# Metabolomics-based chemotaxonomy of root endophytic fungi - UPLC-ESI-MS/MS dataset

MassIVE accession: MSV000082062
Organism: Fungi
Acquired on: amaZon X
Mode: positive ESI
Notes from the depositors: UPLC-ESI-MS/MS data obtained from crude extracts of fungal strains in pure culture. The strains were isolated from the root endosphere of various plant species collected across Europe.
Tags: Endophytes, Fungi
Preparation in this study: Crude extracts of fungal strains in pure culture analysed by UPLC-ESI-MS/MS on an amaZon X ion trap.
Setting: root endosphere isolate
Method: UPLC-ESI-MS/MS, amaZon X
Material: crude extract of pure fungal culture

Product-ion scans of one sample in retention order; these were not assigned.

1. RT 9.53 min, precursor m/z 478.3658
m/z 263.1862/2|337.2822/72|338.2663/19|459.3021/9|459.7700/2|460.2267/100|461.2098/28|462.2373/2.

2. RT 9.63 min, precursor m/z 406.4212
m/z 173.1268/2|174.0098/4|175.1126/12|176.1230/2|186.0013/4|187.0883/3|189.1989/4|203.1889/6|205.1854/3|215.1553/9|216.1385/3|233.1656/14|269.1342/3|302.1463/3|336.1527/3|342.2084/3|360.1773/14|370.1489/31|371.1787/6|388.1508/100|389.1664/21|390.2195/2.

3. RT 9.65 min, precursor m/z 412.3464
m/z 132.9902/11|134.0692/30|162.9593/11|177.1465/8|184.0218/8|190.0532/12|202.9410/9|204.1468/9|237.0200/10|271.1451/47|272.1258/17|284.1999/19|295.2420/13|313.2115/16|339.2406/11|341.0104/8|367.2163/11|368.2500/10|372.0543/12|382.1304/100|383.1058/34|385.8347/9|390.3656/11|393.0805/10|393.3237/15|394.4083/11|395.2722/20|405.0218/16.

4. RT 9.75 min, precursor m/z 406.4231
m/z 121.0711/3|147.0378/3|161.1400/3|174.0606/3|175.1224/6|186.1312/3|203.1628/9|205.1845/4|215.1858/9|229.1898/3|233.1906/17|269.1594/7|281.1915/3|302.0999/5|318.2523/3|319.2457/5|342.1408/4|344.1093/3|349.3627/3|360.1809/12|361.2043/4|370.1633/34|371.2135/11|372.2148/6|379.3010/4|387.0866/4|388.1819/100|389.1577/24.

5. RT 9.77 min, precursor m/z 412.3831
m/z 134.0931/34|182.0335/17|215.0811/6|241.1737/5|255.0900/6|267.1441/7|268.2258/6|269.1645/8|271.1571/49|283.1511/10|285.1322/8|287.0951/9|295.1606/20|299.3124/5|351.1432/11|353.0431/6|365.2521/12|368.0847/6|369.2597/8|375.2877/6|382.1516/100|383.1497/27|384.0987/8|391.1439/7|392.3201/27|393.2019/36|394.2509/19|395.2370/12.

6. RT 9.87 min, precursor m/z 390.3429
m/z 119.1474/3|147.1550/4|160.0647/28|161.1416/11|175.1494/3|203.1668/100|204.1614/18|231.1431/21|232.1634/4|372.2093/3.

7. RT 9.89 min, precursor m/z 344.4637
m/z 184.1281/3|241.2764/2|244.9595/9|266.2416/6|267.3217/4|273.1458/11|283.8593/3|284.2678/100|284.8390/2|285.2756/21|296.1209/2|299.1534/3|300.0521/2|300.2752/4|301.0980/2|326.2431/5.

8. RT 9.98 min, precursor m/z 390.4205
m/z 133.1182/5|160.0810/32|161.1368/12|162.1648/2|170.1839/2|175.1954/9|203.1868/100|204.1612/13|213.0786/2|231.1336/19|232.0634/4|250.1217/3|326.0888/3|344.1686/98|345.2106/25|346.0368/2|349.0680/2|354.1947/10|355.1691/3|362.1608/4|371.1985/2|372.1294/92|373.1665/27.

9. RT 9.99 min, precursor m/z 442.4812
m/z 177.0969/4|193.9920/4|203.1738/6|211.0415/9|211.9748/13|261.0845/7|272.0941/3|284.1646/5|285.1927/6|295.1310/50|296.1687/6|305.9348/6|315.1505/33|329.2406/5|349.1028/4|361.4237/4|371.3664/4|381.1905/5|387.0296/4|397.1985/4|407.2904/9|414.1796/3|423.2043/9|424.1721/10|425.2000/23|425.3526/4|426.3101/5|427.2247/100.

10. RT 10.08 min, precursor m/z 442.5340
m/z 161.1135/7|173.1848/8|215.1271/10|245.1630/8|265.1799/8|271.1798/11|275.2039/10|283.1636/12|284.1212/17|295.1809/28|301.1519/19|313.1551/12|315.1976/13|317.1962/8|337.2030/10|383.1536/8|397.2076/11|405.1693/19|406.4682/7|407.2380/42|411.0893/9|412.0995/10|413.1238/18|423.2817/64|424.2670/28|425.2654/100|426.2579/20|427.2291/9.

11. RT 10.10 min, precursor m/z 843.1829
m/z 249.0164/5|313.1201/21|369.0706/4|373.1655/4|391.2771/4|417.2166/4|435.2341/10|459.2375/7|477.1458/11|495.2577/18|501.1150/5|512.1933/4|512.7958/6|513.1735/39|530.4581/6|531.1572/31|541.3541/10|543.1665/4|561.1230/10|579.0117/8|621.1122/6|645.0429/4|789.2617/5|807.3103/17|823.9158/4|824.2164/8|824.5553/4|825.3152/100.

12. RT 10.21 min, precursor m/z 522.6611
m/z 184.0836/70|185.0830/5|203.1521/9|349.1891/5|351.0430/4|375.1372/4|377.2181/7|386.1120/11|388.0857/6|391.2592/5|395.0061/3|396.2096/4|404.1772/4|419.0616/9|420.0923/5|432.2639/4|450.0415/4|464.0942/4|476.0736/100|477.0821/29|478.0767/29|492.9606/4|502.9128/5|503.2070/5|503.7480/4|504.2738/82|505.3099/27|506.3283/6.

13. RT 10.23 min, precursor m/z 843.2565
m/z 313.1162/37|393.1266/15|442.1898/33|459.3083/10|469.0004/10|478.2694/20|484.1023/11|493.0541/10|495.2034/18|511.0822/11|513.1322/34|530.2405/14|531.0708/28|543.2167/14|561.1791/19|577.1221/17|579.1155/12|805.2522/11|807.3176/19|817.1018/11|819.3667/12|822.2757/19|822.6387/29|823.2932/83|824.2637/42|825.2455/100|825.5176/32|840.5674/14.

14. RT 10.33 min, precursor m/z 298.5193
m/z 106.1469/16|124.0219/18|163.2081/27|170.9658/21|185.8965/15|196.9907/18|199.9420/36|201.0526/24|212.0531/17|213.9294/9|219.2091/13|223.1783/14|225.0527/8|226.1468/9|260.3030/17|268.2636/68|270.2696/15|273.7096/14|274.3345/15|277.1110/59|278.2374/100|279.1304/99|279.3062/33|279.8049/24|280.2721/31|281.8342/10|287.7560/9|296.2419/31.

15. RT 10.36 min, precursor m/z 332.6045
m/z 137.0228/4|138.1470/3|149.1186/3|169.0219/3|192.2235/3|221.0549/3|227.9962/5|234.9933/3|240.2363/100|240.8987/4|241.2807/15|268.0353/3|269.1467/3|271.0397/6|272.0842/3|273.2405/3|274.3031/4|278.2728/3|285.1582/3|285.9723/4|289.9200/6|304.2551/4|310.8657/4|313.3403/3|314.1801/9|316.2346/4.

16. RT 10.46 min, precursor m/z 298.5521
m/z 139.0476/3|143.0219/41|153.0529/11|162.9853/2|165.1781/16|172.0214/3|185.1149/8|185.8993/2|186.0529/2|186.8653/16|201.0840/10|213.0530/9|216.8656/13|238.2983/8|243.1885/14|252.0212/15|254.0488/3|261.2050/30|263.2076/11|268.2869/10|278.8559/13|279.1442/100|280.2603/32|281.0218/12.

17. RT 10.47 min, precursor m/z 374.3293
m/z 144.0786/4|147.1166/2|170.0919/6|175.1793/19|176.1411/3|177.1426/5|184.0885/3|200.0412/8|203.1954/3|205.2243/7|231.1833/2|326.1517/2|346.2202/33|347.1829/5|356.1879/100|357.1813/28.

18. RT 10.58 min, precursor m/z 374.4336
m/z 144.0605/5|170.0861/5|175.1672/17|176.1263/3|177.2008/4|184.1288/4|188.0398/2|200.0794/9|205.2015/4|344.2069/3|346.2046/29|347.2191/7|356.1923/100|357.1744/29.

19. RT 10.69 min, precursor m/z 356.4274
m/z 142.0735/11|144.0554/26|156.0519/11|170.0890/16|171.1009/9|173.1421/15|184.1147/16|187.1397/14|201.1430/9|211.1734/9|213.1550/33|214.2249/12|225.1174/11|227.1671/9|238.1512/9|260.0869/12|262.0679/9|263.2008/15|281.1987/11|288.1225/11|300.1014/22|302.1530/100|303.1522/22|304.1340/10|314.1413/53|315.1467/27|326.1900/24|338.1927/17.

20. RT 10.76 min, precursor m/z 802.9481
m/z 374.0708/4|398.1333/5|400.1486/9|401.1364/3|427.1434/6|428.1563/11|429.1458/5|430.1364/32|431.1550/11|567.1541/5|637.1190/8|638.1487/8|715.2969/7|740.2868/7|741.2629/30|742.2911/13|743.2727/6|745.2606/11|752.2014/4|753.3400/3|754.2999/4|770.3253/97|771.2596/100|772.2886/38|773.2476/43|774.2057/11|783.2701/6|785.2621/4.

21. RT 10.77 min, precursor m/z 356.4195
m/z 142.0275/17|144.0895/22|145.0580/8|156.0462/16|157.0733/7|170.0867/8|171.0917/13|173.1035/12|184.0574/21|198.0475/7|213.1281/26|214.1677/7|227.0828/12|239.1671/8|255.2192/7|260.1444/12|262.0534/7|281.1639/17|283.1326/9|286.1187/15|288.1266/11|300.1115/20|302.1399/100|303.1469/28|314.1537/38|315.1785/10|326.2075/24|338.1504/12.

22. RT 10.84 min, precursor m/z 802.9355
m/z 396.1166/3|398.1377/5|400.1133/7|427.1244/4|428.0656/11|429.1108/4|430.0840/32|431.1304/9|608.1201/2|625.0300/3|626.1272/4|637.1205/7|638.1053/9|715.3283/4|716.2892/4|740.2253/5|741.3249/18|742.2835/10|743.2656/5|744.2485/6|745.2893/5|753.2553/4|770.2718/92|771.2591/100|772.2732/33|773.2172/31|774.2571/16|783.2784/3.

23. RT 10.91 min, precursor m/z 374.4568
m/z 144.1139/4|156.0822/2|170.1188/6|175.1694/13|176.1668/3|177.1902/7|184.0791/5|200.1004/7|203.2194/2|205.2359/4|213.1573/3|226.1062/2|228.1581/2|304.1735/2|346.2092/37|347.1802/7|356.2046/100|357.1801/22|358.2273/2.

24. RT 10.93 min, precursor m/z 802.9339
m/z 398.0399/2|400.0853/6|412.1367/3|427.1820/3|428.0760/5|430.1194/23|431.1100/4|610.0730/2|627.0923/3|637.1707/6|638.1298/12|639.1096/4|715.2380/4|716.2101/3|740.2755/4|741.2158/16|742.2426/7|743.3400/5|745.3459/3|752.1880/3|753.1772/3|770.3138/74|771.2563/100|771.8502/3|772.2814/37|773.2526/45|774.2435/10|783.3063/4.

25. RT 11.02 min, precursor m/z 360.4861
m/z 268.2960/100|269.3254/18|314.1766/11|342.2653/5.

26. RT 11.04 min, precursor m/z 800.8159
m/z 425.1005/2|427.1152/8|428.1469/5|429.2228/4|594.1340/3|608.1833/5|624.1108/7|626.1052/4|627.1569/3|635.1351/3|637.1355/27|638.1346/25|639.1395/5|676.1985/2|740.2616/4|741.2673/7|742.2094/2|752.2427/5|753.1411/2|768.3177/8|769.3323/5|770.2874/100|771.2284/60|772.2349/7|781.2225/3|782.2912/6|783.2827/5|785.2807/2.

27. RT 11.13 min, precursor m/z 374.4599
m/z 126.1378/2|144.0452/5|170.0732/8|175.1492/16|176.2087/3|177.1806/5|184.0790/4|189.1519/3|200.1162/9|203.1790/2|205.1702/4|213.1583/3|231.1599/3|346.2103/34|347.2484/6|356.1714/100|357.1934/30|358.2372/2.

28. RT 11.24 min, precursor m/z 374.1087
m/z 144.0871/4|166.1069/5|170.0998/8|173.1849/4|175.1486/17|177.1654/6|184.1095/6|198.0576/3|200.0962/9|203.1875/3|205.1753/3|213.1603/3|231.1527/4|249.1413/3|250.1130/3|274.2023/2|304.0918/3|326.2451/8|328.1926/4|332.1635/3|344.1898/36|345.2192/9|346.1824/33|347.1992/10|354.1410/14|355.1942/5|356.1869/100|357.1666/25.

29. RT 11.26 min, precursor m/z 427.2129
m/z 205.0776/9|229.1377/5|255.1108/8|281.2036/5|283.1446/9|299.2228/6|301.1394/15|309.2692/7|311.3365/6|325.2272/6|337.2123/7|339.2859/6|355.1967/6|365.2045/12|366.1969/32|367.1860/8|379.2980/8|381.3470/7|389.3290/13|391.2891/11|394.0994/11|395.1285/6|396.1033/5|398.0983/8|407.2672/72|408.2439/32|409.2658/100|410.2454/21.

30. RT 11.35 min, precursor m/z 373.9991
m/z 144.0820/4|170.0891/7|175.1841/15|177.1464/7|184.1718/3|188.0775/2|189.1181/2|200.0753/6|205.1912/5|213.1419/2|231.1733/3|328.1757/2|344.1796/9|346.2310/33|347.1959/8|354.1892/3|356.1738/100|357.1742/19.

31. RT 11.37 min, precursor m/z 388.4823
m/z 135.1516/3|140.1260/3|144.0560/4|170.0739/10|171.0829/3|184.1269/15|187.9904/4|189.1703/17|191.1801/20|198.0414/3|200.0750/7|201.1198/4|203.1927/4|212.1031/3|217.1837/3|219.1312/6|252.1350/5|318.1245/4|342.1494/8|344.2329/3|347.2540/3|352.1594/3|358.4096/3|360.2093/97|361.2210/24|369.2737/3|370.1999/100|371.2031/30.

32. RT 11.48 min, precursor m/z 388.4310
m/z 177.1900/11|182.1010/6|183.0353/7|184.0603/7|188.0062/7|189.0804/6|191.1280/13|200.0249/18|201.1443/8|203.0909/6|217.0488/6|219.2040/23|220.1935/7|304.1415/11|306.1968/6|325.1624/6|326.1065/10|328.1628/12|342.2048/16|344.1172/8|346.1497/7|358.2097/10|360.2808/71|361.0871/6|369.2731/12|370.1921/100|371.2803/12|372.1954/6.

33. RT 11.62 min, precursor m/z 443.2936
m/z 187.1078/5|257.2263/19|261.1412/5|283.1171/9|284.2754/5|299.1486/8|301.1330/9|311.3028/6|315.2280/25|316.1341/9|317.1558/6|319.1073/7|361.2889/6|367.3172/9|379.2542/5|385.2400/7|389.2332/7|396.2411/7|397.1342/10|407.2538/25|408.3343/12|409.2481/7|415.2400/4|423.2082/28|424.2384/19|425.2771/100|425.8149/5|426.2928/35.

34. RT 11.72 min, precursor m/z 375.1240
m/z 147.1049/4|157.1191/5|170.0759/7|175.1627/16|177.1330/7|184.1232/4|195.0632/3|200.0614/7|205.1851/4|209.1360/7|213.1173/3|223.1721/11|234.0746/3|235.0732/5|249.1324/48|250.1496/11|251.1311/33|252.1522/6|263.1961/6|277.2140/7|278.2290/3|291.1731/5|345.2495/3|346.1949/36|347.2361/6|356.1859/100|357.1717/19|358.1935/3.

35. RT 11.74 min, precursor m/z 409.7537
m/z 133.1244/6|145.0961/10|159.1348/8|185.1878/5|199.1272/7|201.1542/6|213.1156/6|215.1190/6|217.1525/9|227.0823/6|239.1204/10|251.1552/10|267.1295/82|268.1296/12|269.1978/9|283.1635/16|285.1688/23|321.1715/5|323.2450/21|335.2651/9|363.2613/7|373.2733/8|375.3128/11|381.2539/8|390.2648/7|391.2702/48|392.3023/12|393.2887/100.

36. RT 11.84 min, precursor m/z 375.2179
m/z 144.0809/3|170.0714/6|175.1797/18|176.1416/2|177.1797/4|183.1982/2|184.0441/3|188.0238/3|200.1171/9|205.2283/6|221.1668/2|223.1725/3|225.1509/4|249.1356/19|250.1460/7|251.1694/2|318.0621/2|328.1768/2|346.1880/33|347.2212/9|356.1678/100|357.1772/26|358.2159/3.

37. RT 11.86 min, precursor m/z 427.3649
m/z 239.2090/5|255.1886/4|257.1586/6|265.1965/3|267.1713/9|269.1607/2|283.1654/12|285.1686/20|286.1760/4|297.1787/5|301.1923/7|303.2104/4|311.1842/6|312.1966/2|321.1758/2|325.2474/4|327.3342/3|339.2332/8|349.3204/4|363.2563/3|364.2790/2|381.2928/20|382.3521/4|391.2634/22|392.2726/7|407.2628/4|409.2477/100|410.2863/26.

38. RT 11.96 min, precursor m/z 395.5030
m/z 199.2025/4|211.1849/4|215.2081/3|227.2139/4|237.1892/7|241.1896/9|251.1870/24|252.2040/5|253.2079/6|265.2180/4|267.2382/3|269.2337/29|270.2261/7|271.2268/12|283.2206/7|293.2316/30|294.2404/10|297.2162/6|307.2526/16|308.2320/4|311.2333/100|312.2258/18|325.2054/14|335.2150/6|337.3048/7|375.2924/5|377.2975/86|378.2771/21.

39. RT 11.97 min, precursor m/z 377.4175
m/z 129.1229/7|131.1407/8|142.1145/16|143.1230/7|155.1324/9|157.1360/60|158.1426/10|159.1228/78|160.1472/16|171.1369/100|172.1135/17|183.0711/12|185.1455/16|195.1213/7|197.1178/36|199.1487/10|209.1321/13|211.1140/10|223.1197/8|225.2036/8|237.1191/10|249.1850/7|251.1370/40|252.1916/11|253.1762/44|279.2250/8|293.1853/30|307.2639/9.

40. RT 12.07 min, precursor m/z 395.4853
m/z 185.1367/6|215.1909/4|223.1148/4|228.1594/4|237.1735/4|241.0918/7|251.1387/20|252.1399/6|253.1962/6|265.2123/4|267.2224/4|269.1432/34|270.2183/4|271.1544/9|279.1909/4|283.2251/7|293.2053/33|294.2296/11|307.2583/20|309.1323/4|311.1995/100|312.2132/17|325.2170/14|335.2906/5|337.2397/9|376.2632/10|377.2994/84|378.2590/21.

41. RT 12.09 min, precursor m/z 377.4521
m/z 142.1389/7|143.0180/6|145.1879/11|157.0886/69|159.0927/83|160.1499/15|161.1084/6|171.0834/100|172.0399/7|183.1263/9|185.2002/20|195.0468/14|197.1045/28|198.0738/8|199.0981/7|211.1538/8|223.0768/7|225.0972/17|237.1514/10|251.1662/23|252.1215/9|253.1762/43|254.0446/10|279.2042/7|293.1801/33|307.2192/17|332.2638/7|358.1702/10.

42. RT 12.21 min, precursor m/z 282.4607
m/z 107.1052/3|109.1008/4|111.1256/3|125.0684/3|135.1233/11|139.1103/3|142.1115/2|149.1390/9|151.1932/3|153.1674/3|156.1288/2|163.1481/12|165.0463/3|167.1521/4|170.1573/4|177.1616/7|181.1333/3|184.1263/2|191.1562/10|195.1163/3|198.1557/3|205.1946/3|209.1486/2|212.1816/3|226.2370/2|247.2166/100|248.2212/8|265.2372/68.

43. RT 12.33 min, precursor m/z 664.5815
m/z 224.0493/3|238.0410/3|252.0619/2|278.0427/4|291.2230/2|311.2776/3|330.0816/2|332.1461/7|333.1119/7|334.1180/100|335.1382/30|336.0965/11|378.1244/3|499.2102/3|519.2620/4|590.3472/4|591.4544/2|645.3770/2|646.2673/6|647.2805/8|647.7941/2.

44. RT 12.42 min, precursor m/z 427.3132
m/z 157.0901/4|187.0879/5|191.1182/15|213.2264/5|229.2061/5|265.1641/4|267.1573/7|283.1710/11|284.2185/7|285.1109/25|286.1996/5|299.1960/8|301.2126/15|303.2058/14|311.1595/4|315.1740/8|325.1438/6|339.2336/9|369.3764/5|379.2705/6|389.3124/5|391.2638/19|392.3346/4|407.2236/31|408.2861/15|409.2882/100|410.2954/23|417.2406/6.

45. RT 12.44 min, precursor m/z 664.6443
m/z 334.1325/88|335.1539/46|337.1171/13|351.1417/16|490.4313/17|493.2953/20|495.2419/13|496.1786/13|543.3462/16|544.3569/14|551.2677/48|552.3654/13|607.2858/100|608.2908/27|619.4127/15|626.9428/16|627.3847/14|629.2215/25|630.3895/24|644.9095/20|645.3940/54|645.9822/14|646.3205/23|647.0781/31|647.3922/29|648.2178/23|656.2733/13|662.4306/23.

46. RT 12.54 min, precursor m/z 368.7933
m/z 143.9273/14|171.1149/18|198.9284/8|199.1515/11|200.1464/8|233.8970/15|246.9594/38|251.2094/28|275.2141/27|279.1251/15|293.0576/10|306.1155/18|323.3342/10|324.1885/100|327.3029/14|329.9587/9|339.1157/33|344.4101/38|345.8036/9|346.2787/13|346.9749/29|349.1046/8|350.3340/15|351.1159/10|352.1789/33|352.4088/19|361.7094/12|364.1988/19.

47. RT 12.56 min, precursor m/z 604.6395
m/z 267.1065/25|313.1776/11|321.1436/14|323.1151/21|339.2407/16|348.2691/94|349.2546/49|350.2218/14|358.1055/15|374.2320/14|437.1923/12|475.2134/21|483.3828/21|484.2310/12|557.3207/100|558.2777/54|559.3267/25|562.2417/12|563.0279/11|564.0644/12|567.3076/24|569.3245/25|584.3130/20|584.5073/13|585.3448/83|586.4522/70|587.4352/50|599.2151/14.

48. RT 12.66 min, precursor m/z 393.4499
m/z 223.1431/2|227.1299/9|239.1108/3|249.1527/14|251.2017/5|253.1287/3|267.1456/29|268.1483/8|281.1622/3|291.1985/8|292.1913/2|305.1571/7|306.1952/2|309.1735/8|323.2305/5|375.2720/100|376.2700/25.

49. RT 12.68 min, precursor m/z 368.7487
m/z 133.0529/13|135.1044/10|145.1155/21|147.0531/11|187.1389/25|228.1158/11|229.2438/11|252.0531/20|255.1681/13|265.3031/11|273.1943/12|285.2096/12|285.7722/13|304.0842/11|313.0840/8|324.3218/100|327.1481/9|331.1158/15|339.2131/21|342.0219/13|343.2095/8|344.8929/13|347.1437/8|349.2922/22|351.0036/17|351.4044/10|352.2479/14|361.7987/17.

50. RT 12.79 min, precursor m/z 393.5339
m/z 185.1782/2|227.1350/10|239.1395/4|241.1739/2|249.1380/11|251.1495/4|253.0840/3|265.1469/3|267.1419/29|268.1614/8|269.2092/4|277.2009/3|281.1985/3|291.2166/8|293.1830/2|295.2101/3|305.1789/8|309.1968/4|319.1877/2|323.1918/8|374.1769/2|375.2746/100|376.2910/18.

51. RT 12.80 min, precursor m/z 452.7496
m/z 184.2256/5|244.2262/5|272.3227/5|295.1422/8|309.1704/19|310.3456/9|312.3367/100|313.3909/20|314.3880/4|325.1226/14|337.0804/4|375.2777/11|393.2784/14|394.3057/5|408.1199/4|410.2182/12|411.1707/38|412.1623/6|413.2183/48|431.3690/5|432.0303/8|432.4863/7|432.7651/6|433.2881/23|433.9294/5|434.2576/7|435.3483/9|436.1746/5.
